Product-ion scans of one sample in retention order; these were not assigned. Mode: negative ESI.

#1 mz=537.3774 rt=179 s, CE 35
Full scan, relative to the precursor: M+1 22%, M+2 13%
strong (>30%): 537.3788 359.0966 112.9849 72.9926
medium (5-30%): 394.9637 358.0943 205.0197 189.1388 108.9955 104.0660 77.9365 71.0804

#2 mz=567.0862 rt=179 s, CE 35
strong (>30%): 355.3453 349.0853 301.0050 299.0264 275.2161 250.0197 241.1317 128.1635

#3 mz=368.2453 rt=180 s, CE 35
strong (>30%): 324.0916 296.0971 224.0761
medium (5-30%): 344.2724 335.2833 330.0221 329.9976 278.2672 268.0661 264.0341 251.9977 226.0185 200.7993 199.0445 183.0496 181.0340 156.9978 114.9515 109.9492

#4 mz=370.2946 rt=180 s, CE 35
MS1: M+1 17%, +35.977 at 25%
strong (>30%): 326.0910 304.0237 240.0732 239.0986 187.9850 177.8053 154.0606 136.0776 112.9849 77.0288

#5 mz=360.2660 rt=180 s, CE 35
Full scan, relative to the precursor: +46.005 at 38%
strong (>30%): 247.3154 188.8046 173.4109 173.4017 140.3239 129.6427 98.6579 91.0216
medium (5-30%): 273.6487 229.1120 116.6499

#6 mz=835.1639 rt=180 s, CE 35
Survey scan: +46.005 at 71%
strong (>30%): 697.2891 594.3812 469.5297 346.4042 297.3449 242.2672 223.0269 116.8592 106.8914

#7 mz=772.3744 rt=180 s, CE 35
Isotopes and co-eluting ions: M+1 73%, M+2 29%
strong (>30%): 594.3806 462.2851 158.9747 115.9199 100.9329
medium (5-30%): 752.3625 726.4771 548.4713 450.7376 405.4656 351.4132 135.9778 134.0730 95.9770

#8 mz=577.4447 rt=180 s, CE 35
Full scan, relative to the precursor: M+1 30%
strong (>30%): 577.4435 183.1380
medium (5-30%): 393.3011 314.7481 304.9126 219.1734 195.0774

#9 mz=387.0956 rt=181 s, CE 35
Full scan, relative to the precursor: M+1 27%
strong (>30%): 298.2079 165.0398 156.1208 151.9286 151.1035 149.0087

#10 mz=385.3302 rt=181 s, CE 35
strong (>30%): 385.3307 112.9850
medium (5-30%): 248.8985 180.9723 180.9194 180.9114
weak (<5%): 248.9590 175.9286 160.0054 110.0523 75.0083 72.9148

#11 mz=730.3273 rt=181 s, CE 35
strong (>30%): 684.4372 594.3849 552.3402 462.2866 158.9757 100.9337
medium (5-30%): 349.8549 195.2254 164.0109 160.1899 151.9115 115.9206

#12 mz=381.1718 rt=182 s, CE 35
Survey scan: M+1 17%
strong (>30%): 381.1724 244.8866 176.8998 116.9279
medium (5-30%): 260.8723 244.9209 201.0485 124.1426 107.8650 100.9331 99.9254

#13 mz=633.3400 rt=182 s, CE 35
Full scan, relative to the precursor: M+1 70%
strong (>30%): 463.1285 395.0694 361.8871 205.7990 139.9342

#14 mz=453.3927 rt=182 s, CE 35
strong (>30%): 453.3935 248.9595 112.9850
medium (5-30%): 391.3921 390.9615 346.1094 316.8854 284.1949 248.8987 201.1388 180.9722 180.9116

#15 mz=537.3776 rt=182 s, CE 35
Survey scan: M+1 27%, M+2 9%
strong (>30%): 537.3803 487.4826 482.0815 451.3298 359.0971 273.6943 158.9761 112.9848 72.9926
medium (5-30%): 365.2922 116.1276 73.8800

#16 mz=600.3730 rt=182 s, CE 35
strong (>30%): 479.4414 420.1460 341.1145 299.9230 240.1173 168.7975 122.9707

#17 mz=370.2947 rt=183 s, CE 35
strong (>30%): 237.2903 130.0441 112.9850 92.0392 68.9952

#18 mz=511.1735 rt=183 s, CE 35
strong (>30%): 465.1683 333.0719 102.9561
medium (5-30%): 429.4273 315.0614 238.9301 228.0130 225.9978 176.1242 110.0167 108.8957

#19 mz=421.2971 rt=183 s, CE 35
strong (>30%): 148.9561 89.0239
medium (5-30%): 398.7459 357.2838 317.9826 283.8430 178.8176 163.2097

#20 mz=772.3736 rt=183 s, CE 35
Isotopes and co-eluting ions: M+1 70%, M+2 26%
strong (>30%): 679.1709 594.3807 462.2814 158.9744 115.9201 100.9329
medium (5-30%): 636.0370 329.9935 253.1283 217.9703 108.9013 92.9830

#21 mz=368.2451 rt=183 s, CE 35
strong (>30%): 324.0914 296.0967 224.0758
medium (5-30%): 296.8692 268.0657 264.0348 251.9979 199.0447 183.0495 181.0342 173.9569 108.1257 94.9869 68.0240

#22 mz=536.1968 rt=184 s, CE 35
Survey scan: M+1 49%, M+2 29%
strong (>30%): 490.1946 358.0959 225.9985 153.9163
medium (5-30%): 364.1000 325.1536 154.0734 117.0894 115.1354 89.0238

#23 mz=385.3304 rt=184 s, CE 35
strong (>30%): 385.3309 112.9850
medium (5-30%): 303.1207 248.9588 248.8988 180.9724 180.9118 75.0082
weak (<5%): 138.9438 109.9421 101.8655 82.0842

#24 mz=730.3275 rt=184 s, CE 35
strong (>30%): 684.4365 594.3846 552.3380 462.2870 460.7755 246.1391 158.9758 115.9204 100.9336
medium (5-30%): 681.5674 404.1097 282.8498 251.7251 155.0305 99.0757

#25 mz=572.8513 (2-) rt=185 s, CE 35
strong (>30%): 173.4113 173.4017
medium (5-30%): 676.2893 665.9271 562.6235 546.1757 526.3384 525.1529 517.9580 516.8885 346.5333 268.3076 234.2743 228.4778 182.8856 174.9551 168.7435 162.3975 162.0288 137.5302 130.4571 130.0105

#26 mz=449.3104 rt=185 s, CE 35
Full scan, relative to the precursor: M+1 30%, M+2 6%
strong (>30%): 325.7973 297.1064 157.8076 157.1226 67.0965

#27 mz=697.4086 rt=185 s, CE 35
strong (>30%): 512.8698 505.2770 480.4983 480.2946 366.8331 337.9099 283.0277 198.0108 181.9761 158.9743

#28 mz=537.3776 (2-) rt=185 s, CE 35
strong (>30%): 537.3778 173.4048
medium (5-30%): 735.6691 601.4539 456.5772 422.8703 361.1889 359.0975 231.0812 209.6355 209.2624 201.6614 177.6457 171.1460 159.4189 153.3935 152.3437 141.7292 125.3809 122.2368 112.9852 107.4920

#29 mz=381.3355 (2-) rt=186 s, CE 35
strong (>30%): 381.3353 173.4076
medium (5-30%): 646.9890 597.8896 471.5404 351.9009 335.3305 326.5300 285.6338 244.8864 235.1284 214.2321 211.3900 209.8600 201.1754 196.7917 192.4722 191.9697 183.8026 179.1005 176.8995 128.2884

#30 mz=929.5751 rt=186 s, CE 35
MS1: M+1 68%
strong (>30%): 929.5690 745.6198 686.8098 685.8073 653.4029 517.9572 479.5414 221.1527 172.7885 126.1391 120.9782
medium (5-30%): 108.9904 105.9251 99.8704 98.8647

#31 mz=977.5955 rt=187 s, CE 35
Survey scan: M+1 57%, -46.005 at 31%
strong (>30%): 655.4196
medium (5-30%): 837.1266 553.9834 277.1794 260.1322 253.9113 224.0473 142.0419 108.9875

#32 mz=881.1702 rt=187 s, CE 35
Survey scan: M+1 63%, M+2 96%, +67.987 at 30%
strong (>30%): 790.6048 730.2690 594.9716 344.9614 338.7687 330.3072 276.1802 225.0062 223.0274 202.9097 192.9559 182.0845 177.0235 146.0660 125.9077 103.0815
medium (5-30%): 93.1185

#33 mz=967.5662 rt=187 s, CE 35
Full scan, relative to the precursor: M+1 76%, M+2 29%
strong (>30%): 655.4178 289.6965 244.2923 241.1717 138.8820 98.9327

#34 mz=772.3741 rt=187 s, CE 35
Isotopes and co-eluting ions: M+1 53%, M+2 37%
strong (>30%): 726.4791 594.3812 462.2816 298.9324 158.9744 115.9199 100.9330
medium (5-30%): 363.0162 357.4401 293.2649 271.1347 250.9330 170.1367 157.9786 152.9707 133.8842 113.9843 112.0649

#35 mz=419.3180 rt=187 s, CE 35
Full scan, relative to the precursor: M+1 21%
strong (>30%): 357.2823 148.9563 89.0239
medium (5-30%): 378.3049 375.1895 310.3041 285.0687 284.9482 255.2000 95.9287

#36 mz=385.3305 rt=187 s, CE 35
strong (>30%): 385.3304 112.9850
medium (5-30%): 321.8882 248.9591 248.8984 180.9722 180.9116 75.0082 62.8997
weak (<5%): 291.1709 160.1282

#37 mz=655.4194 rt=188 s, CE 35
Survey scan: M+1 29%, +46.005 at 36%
strong (>30%): 655.4183
medium (5-30%): 471.3929 420.3322 364.9062 177.8665 114.8701 95.9627

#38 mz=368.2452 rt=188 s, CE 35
strong (>30%): 324.0917 296.0967 224.0760
medium (5-30%): 268.0654 226.0191 210.9799 208.1827 199.0445 183.0500 156.9973

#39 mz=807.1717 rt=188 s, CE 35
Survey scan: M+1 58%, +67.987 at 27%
strong (>30%): 777.7883 726.1769 628.5214 372.1075 317.9328 185.8918 165.0399 125.9352

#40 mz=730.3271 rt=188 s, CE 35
strong (>30%): 684.4367 594.3832 552.3399 462.2885 367.2739 366.0345 269.9385 241.8281 158.9757 115.9206 107.8924 100.9337 91.0352 85.0769
medium (5-30%): 341.6829

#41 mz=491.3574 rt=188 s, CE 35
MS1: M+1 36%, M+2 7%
strong (>30%): 384.0943 365.2371 296.2114 268.8279 112.0802 100.9328

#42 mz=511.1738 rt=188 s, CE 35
strong (>30%): 465.1683 333.0719 315.0608 238.9304
medium (5-30%): 402.3587 343.0061 314.9311 306.9172 300.3287 206.2611 195.0272 151.9127 102.9563

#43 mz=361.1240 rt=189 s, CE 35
strong (>30%): 61.9879
medium (5-30%): 268.7660 139.9555 63.9916

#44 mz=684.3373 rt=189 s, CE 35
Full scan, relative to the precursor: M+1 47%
strong (>30%): 506.3200 384.3712 313.9442 310.2771 267.0468 112.9847 112.0113 108.1247
medium (5-30%): 301.0307

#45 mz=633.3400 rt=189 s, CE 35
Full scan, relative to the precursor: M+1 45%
strong (>30%): 588.5631 538.2628 333.2784 299.0551 244.7588 229.0857

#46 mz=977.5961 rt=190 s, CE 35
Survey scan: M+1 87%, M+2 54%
strong (>30%): 655.4188
medium (5-30%): 437.2528 377.8803 351.8867 334.3128 332.2351 286.2767 280.1823 277.1792 223.1836 142.1111 138.8313 128.0267 123.0189 104.0187

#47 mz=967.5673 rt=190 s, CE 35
strong (>30%): 944.8482 655.4198 560.9334 440.7938 318.0727 292.9124 274.1393 272.0847 193.8093 189.9776 177.1070 160.0572

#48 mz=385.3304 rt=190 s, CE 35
strong (>30%): 385.3306 112.9849
medium (5-30%): 248.9596 248.8985 180.9723 180.9199 180.9115 102.9043 75.0082
weak (<5%): 132.8516 108.8716 101.9680 73.9756

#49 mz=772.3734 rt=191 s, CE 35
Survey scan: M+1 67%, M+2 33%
strong (>30%): 594.3819 462.2855 461.4554 358.2970 158.9745 115.9200 100.9330
medium (5-30%): 360.1144 359.3918 270.1908 233.8327

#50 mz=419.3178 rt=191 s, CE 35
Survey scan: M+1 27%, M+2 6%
strong (>30%): 375.2736 357.2814 89.0238
medium (5-30%): 127.8758

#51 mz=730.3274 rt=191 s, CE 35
strong (>30%): 684.4367 594.3837 552.3393 530.0104 511.7713 465.9996 462.2871 158.9756 100.9337

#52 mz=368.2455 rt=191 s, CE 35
strong (>30%): 324.0917 296.0966 224.0762
medium (5-30%): 350.2933 268.0653 199.0443 192.8274 157.1896 142.8498 102.1274 87.8645 67.9556

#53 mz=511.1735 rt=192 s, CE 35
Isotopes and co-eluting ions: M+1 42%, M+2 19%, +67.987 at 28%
strong (>30%): 465.1682 333.0722 315.0610 102.9564
medium (5-30%): 453.1262 447.4457 316.2939 265.9247 263.8136 257.2436 214.0577 112.9849 85.1048 83.9884

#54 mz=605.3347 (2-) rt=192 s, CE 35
strong (>30%): 173.4120 173.4028 158.9745 147.3262 147.3179 147.3073 115.9201
medium (5-30%): 913.7629 816.2409 397.0023 223.3964 216.3089 196.9248 147.8167 147.5041 147.3535 147.3346 147.2989 147.2890 142.9207 131.1174 112.9850

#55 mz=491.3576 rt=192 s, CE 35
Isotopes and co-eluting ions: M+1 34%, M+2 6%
strong (>30%): 364.1998 354.7917 341.9875 272.7975 260.8685 143.9883 100.1396 80.0087

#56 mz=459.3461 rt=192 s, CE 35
strong (>30%): 459.3468 322.9032 254.9158 186.9283 149.0600
medium (5-30%): 322.8426 314.1363 313.6980 289.0727 236.9574 186.9373 119.1452 100.9332

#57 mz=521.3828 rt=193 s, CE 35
strong (>30%): 477.3935 248.8988 163.1120 112.9850
medium (5-30%): 406.8638 384.8744 316.9470 316.8865 310.9509 252.1723 248.9590 242.8802 191.0805 180.9120

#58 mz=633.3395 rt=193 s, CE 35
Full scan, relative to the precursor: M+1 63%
strong (>30%): 173.4115 173.4019
medium (5-30%): 97.0234 94.3204

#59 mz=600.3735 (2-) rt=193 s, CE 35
strong (>30%): 554.3671 173.4117 173.4022 147.3253 147.3169 147.3074 147.2977
medium (5-30%): 1149.8530 686.7359 652.9612 374.7659 336.4404 245.8970 215.3010 173.8273 170.4484 152.9786 147.3345 147.2888 136.8436 118.5484 114.9789

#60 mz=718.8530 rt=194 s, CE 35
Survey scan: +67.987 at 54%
strong (>30%): 435.8936 403.8262 396.7870 393.3836 378.9187 368.1576 349.9626 337.0657 310.9316 271.1808 255.9619 245.9605 176.1562 174.9562

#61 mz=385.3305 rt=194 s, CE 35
strong (>30%): 385.3304 112.9850
medium (5-30%): 288.9008 248.9591 248.8987 180.9721 180.9116 86.9087 62.9158
weak (<5%): 264.1449 263.1192 63.0949

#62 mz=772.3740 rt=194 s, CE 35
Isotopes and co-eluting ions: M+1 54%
strong (>30%): 682.0517 462.2856 409.3417 365.9937 203.8125 158.9749 116.9094 115.9200 114.8876 105.9469 102.9564 100.9330 100.8715
medium (5-30%): 94.0296 92.9966 86.1129

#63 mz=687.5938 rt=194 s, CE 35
strong (>30%): 355.3197 309.3145
medium (5-30%): 583.8322 553.4643 286.0194 191.8389 122.0552

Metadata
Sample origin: Homo sapiens
Mass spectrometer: Obitrap ID-X Tribrid
Decomposition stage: Skeletonised
Time: 790 days post-mortem
Material: tibial bone
Clinical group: deceased body donor
Method: HILIC, negative ESI, metabolomics
Study: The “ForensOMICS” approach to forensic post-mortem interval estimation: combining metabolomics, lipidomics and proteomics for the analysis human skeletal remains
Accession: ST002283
